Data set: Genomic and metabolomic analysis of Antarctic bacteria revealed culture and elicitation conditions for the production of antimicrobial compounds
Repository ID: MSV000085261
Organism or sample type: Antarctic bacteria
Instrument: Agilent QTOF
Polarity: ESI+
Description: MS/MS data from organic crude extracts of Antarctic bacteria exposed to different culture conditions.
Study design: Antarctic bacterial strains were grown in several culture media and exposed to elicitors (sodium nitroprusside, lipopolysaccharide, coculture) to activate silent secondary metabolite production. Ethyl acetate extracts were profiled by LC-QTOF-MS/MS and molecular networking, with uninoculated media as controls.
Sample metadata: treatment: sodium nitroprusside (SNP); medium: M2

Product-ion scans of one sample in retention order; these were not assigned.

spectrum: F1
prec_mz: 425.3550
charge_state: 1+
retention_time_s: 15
310.7820=4%, 233.8807=22%, 155.0694=12%, 81.0687=100%, 79.0561=12%, 71.0814=7%, 67.0495=7%, 57.0679=49%

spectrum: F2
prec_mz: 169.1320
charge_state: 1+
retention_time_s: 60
140.0284=11%, 131.0379=9%, 94.0144=10%, 90.0345=22%, 89.0269=10%, 88.0229=12%, 80.0388=100%, 77.0284=30%, 76.0131=31%, 75.0137=5%
65.0373=3%, 65.0281=15%, 63.0130=33%, 55.0468=5%, 53.0319=33%, 52.0093=7%, 51.0155=31%

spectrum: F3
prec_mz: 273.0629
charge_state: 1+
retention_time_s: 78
174.0860=5%, 169.0810=4%, 168.0674=7%, 167.0838=3%, 141.0534=3%, 140.0449=2%, 132.0372=5%, 127.0494=6%, 118.0604=3%, 117.0547=2%
116.0596=7%, 115.0525=54%, 107.0492=29%, 103.0519=4%, 93.0557=2%, 79.0517=11%, 78.0426=4%, 77.0378=100%, 57.0334=3%, 55.0416=8%
55.0201=6%, 51.0223=20%

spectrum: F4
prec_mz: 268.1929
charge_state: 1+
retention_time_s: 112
182.0760=13%, 169.0663=14%, 168.0625=56%, 167.0559=100%, 166.0459=23%, 140.0376=14%, 139.0361=23%, 133.0577=13%, 129.0545=12%, 128.0482=20%
118.0516=58%, 117.0459=36%, 115.0394=12%, 107.0478=19%, 93.0457=12%, 91.0439=69%, 91.0311=12%, 80.0412=23%, 78.0346=13%, 77.0303=54%
66.0390=24%, 65.0309=19%

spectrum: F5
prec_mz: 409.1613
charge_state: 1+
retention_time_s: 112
339.1135=5%, 274.1758=59%, 206.0703=47%, 194.0669=26%, 140.9043=19%, 134.0768=45%, 130.0507=52%, 129.0388=24%, 123.0735=27%, 106.0502=21%
93.0439=74%, 91.0405=100%, 77.0302=30%, 72.0736=38%

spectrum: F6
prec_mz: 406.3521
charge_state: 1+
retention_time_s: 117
191.0406=14%, 167.0420=2%, 135.0551=3%, 117.0435=4%, 112.0959=6%, 110.0815=7%, 102.0769=15%, 88.0667=6%, 86.0233=1%, 85.0736=7%
84.0714=20%, 73.0520=8%, 72.0715=3%, 71.0542=7%, 70.0579=100%, 69.0598=3%, 68.0399=13%, 59.0385=8%, 58.0594=23%, 57.0633=83%
56.0415=4%, 55.0462=6%

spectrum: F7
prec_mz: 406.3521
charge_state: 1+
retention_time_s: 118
246.0484=4%, 131.0550=4%, 130.0435=4%, 110.0447=8%, 88.0656=7%, 87.0303=10%, 86.0902=13%, 84.0736=2%, 81.0577=5%, 72.0722=6%
72.0330=4%, 71.0599=8%, 71.0071=6%, 70.0563=100%, 68.0423=5%, 58.0578=30%, 58.0209=7%, 57.9609=2%, 57.0649=29%, 57.0512=7%

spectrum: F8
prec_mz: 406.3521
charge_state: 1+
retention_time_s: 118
337.9310=12%, 297.0792=1%, 121.0459=8%, 117.0397=7%, 102.0830=6%, 88.0685=11%, 84.0702=11%, 82.0527=6%, 74.0489=7%, 72.0742=9%
71.0596=10%, 70.0568=100%, 69.9724=5%, 58.0663=16%, 58.0579=17%, 57.0638=22%, 55.0477=19%

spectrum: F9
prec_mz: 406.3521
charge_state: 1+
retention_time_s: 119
270.0425=9%, 198.0995=5%, 171.0348=10%, 168.0547=7%, 166.0454=14%, 130.0716=8%, 116.0345=10%, 110.0440=5%, 106.0584=5%, 105.0228=10%
102.0834=6%, 100.0638=6%, 88.0644=23%, 86.0891=16%, 81.0340=5%, 71.0600=10%, 70.0572=51%, 59.0610=9%, 58.0661=11%, 58.0561=14%
57.0634=100%, 55.0472=7%

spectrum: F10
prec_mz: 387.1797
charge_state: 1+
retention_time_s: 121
119.0352=2%, 106.0606=8%, 105.0581=100%, 104.0433=4%, 103.0425=15%, 93.0572=2%, 91.0429=4%, 84.0754=1%, 81.0215=1%, 80.0483=5%
79.0454=54%, 78.0324=3%, 77.0296=34%, 69.0598=1%, 65.0302=5%, 53.0326=3%, 51.0152=3%

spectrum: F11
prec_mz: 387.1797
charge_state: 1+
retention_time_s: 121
153.0485=1%, 119.0324=3%, 106.0624=11%, 105.0585=100%, 104.0498=3%, 103.0430=18%, 92.0518=1%, 91.0428=9%, 80.0557=2%, 79.0449=41%
78.0333=3%, 77.0299=52%, 57.0272=2%, 53.0337=2%, 51.0175=6%

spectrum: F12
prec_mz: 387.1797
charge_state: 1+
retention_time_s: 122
182.0702=2%, 170.0729=2%, 120.0367=2%, 119.0372=2%, 106.0610=13%, 105.0586=100%, 104.0437=4%, 103.8910=1%, 103.0418=34%, 91.0417=4%
81.0221=3%, 80.0476=3%, 79.0457=44%, 78.0328=2%, 77.0300=57%, 73.0229=1%, 69.0253=1%, 65.0313=2%, 53.0319=3%, 51.0176=1%
